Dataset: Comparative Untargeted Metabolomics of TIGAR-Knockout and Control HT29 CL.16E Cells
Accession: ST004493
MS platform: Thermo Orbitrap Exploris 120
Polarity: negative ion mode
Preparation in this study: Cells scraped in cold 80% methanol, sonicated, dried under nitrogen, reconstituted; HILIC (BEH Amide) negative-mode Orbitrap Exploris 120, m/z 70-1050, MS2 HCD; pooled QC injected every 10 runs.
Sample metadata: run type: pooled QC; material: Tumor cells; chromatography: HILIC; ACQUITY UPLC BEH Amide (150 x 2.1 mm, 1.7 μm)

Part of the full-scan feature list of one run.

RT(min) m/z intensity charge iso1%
1.19 169.1234 2.2e5 - -
1.19 377.0226 1.4e5 - -
1.19 196.0112 1.2e5 - -
1.19 374.0231 7.1e4 - -
1.19 270.1170 3.5e5 - -
1.19 393.1468 1.3e5 - -
1.19 359.1900 1.0e5 - -
1.20 178.0513 1.5e5 - -
1.20 271.1195 1.1e5 - -
1.22 222.0773 1.3e5 - -
1.22 358.1865 5.0e5 - -
1.22 256.0950 1.0e5 - -
1.22 353.1365 1.0e5 - -
1.22 304.1401 8.9e4 - -
1.23 243.0219 1.2e5 - -
1.23 399.1786 8.1e4 - -
1.23 214.0180 1.0e5 - -
1.23 230.0128 7.3e4 - -
1.24 350.2460 4.3e5 1 20
1.24 241.0251 3.7e5 - -
1.25 338.2098 1.3e5 - -
1.27 375.0846 1.9e5 - -
1.27 365.1367 1.5e5 - -
1.27 379.1524 1.0e5 - -
1.28 208.0364 1.1e5 - -
1.29 394.0904 1.1e5 - -
1.29 275.0267 7.0e4 - -
1.29 389.1730 8.1e4 - -
1.30 160.0377 1.5e5 - -
1.30 161.0216 8.3e4 - -
1.30 317.0369 6.8e4 - -
1.31 154.0243 1.4e5 - -
1.32 270.0540 8.9e4 - -
1.33 305.0559 2.1e5 - -
1.33 223.0361 1.2e5 - -
1.33 165.0228 7.6e4 - -
1.33 184.9379 5.4e5 - -
1.33 152.0273 4.2e5 - -
1.33 242.0499 2.1e5 - -
1.33 242.8966 1.6e5 - -
